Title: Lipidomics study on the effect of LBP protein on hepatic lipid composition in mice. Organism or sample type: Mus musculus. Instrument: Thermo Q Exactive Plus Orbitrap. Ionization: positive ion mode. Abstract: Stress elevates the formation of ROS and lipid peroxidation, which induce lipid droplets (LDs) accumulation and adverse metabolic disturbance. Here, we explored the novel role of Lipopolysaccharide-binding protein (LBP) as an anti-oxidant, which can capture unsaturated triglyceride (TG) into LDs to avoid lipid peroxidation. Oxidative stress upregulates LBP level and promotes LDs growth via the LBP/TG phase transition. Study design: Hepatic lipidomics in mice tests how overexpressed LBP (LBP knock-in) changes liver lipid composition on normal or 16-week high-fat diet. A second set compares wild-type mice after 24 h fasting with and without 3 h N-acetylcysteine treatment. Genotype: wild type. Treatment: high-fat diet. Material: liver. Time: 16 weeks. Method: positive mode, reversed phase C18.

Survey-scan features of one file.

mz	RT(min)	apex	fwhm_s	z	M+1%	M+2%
642.5837	12.93	4.4e5	7	1	44	-
620.6017	12.93	2.8e5	7	1	43	-
602.5908	12.93	1.2e5	6	-	-	-
346.8821	12.93	5.6e4	164	-	-	-
827.7055	12.96	6.6e4	6	-	-	-
783.6152	12.98	8.8e4	8	-	-	-
778.6597	12.98	5.6e4	7	-	-	-
833.7152	13.02	1.6e5	7	-	-	-
823.6711	13.05	8.2e5	7	1	59	13
891.6585	13.05	1.7e5	7	1	46	-
631.5316	13.05	1.6e5	6	1	56	-
626.5757	13.05	7.1e4	6	-	-	-
959.6453	13.05	5.9e4	6	-	-	-
745.5995	13.07	1.9e5	14	1	47	-
740.6442	13.07	1.5e5	14	1	53	-
657.5472	13.09	4.9e4	6	-	-	-
874.2697	13.12	2.9e5	7	1	82	54
873.2714	13.12	2.0e5	7	-	-	-
424.8988	13.12	1.2e5	240	-	-	-
836.7385	13.12	7.5e4	11	-	-	-
298.8790	13.12	6.0e4	134	-	-	-
1294.3699	13.14	2.7e5	6	1	119	109
269.2273	13.14	2.1e5	7	-	-	-
794.6906	13.14	1.9e5	14	1	52	-
242.9267	13.14	5.3e4	168	-	-	-
239.1501	13.14	5.1e4	193	-	-	-
246.9462	13.14	4.9e4	162	-	-	-
876.8054	13.16	5.2e5	5	1	47	-
874.7888	13.16	2.5e5	7	1	68	-
312.8898	13.16	8.6e4	236	-	-	-
467.3755	13.16	6.8e4	59	-	-	-
573.9030	13.16	5.1e4	41	-	-	-
475.3845	13.16	4.8e4	18	-	-	-
787.5886	13.19	3.4e5	15	1	53	21
831.6723	13.19	8.2e4	14	1	69	-
301.5420	13.19	6.3e4	11	-	-	-
808.6830	13.21	1.3e5	14	1	45	-
807.6871	13.21	1.0e5	14	-	-	-
356.9109	13.23	1.5e5	171	-	-	-
593.6013	13.23	6.0e4	14	-	-	-
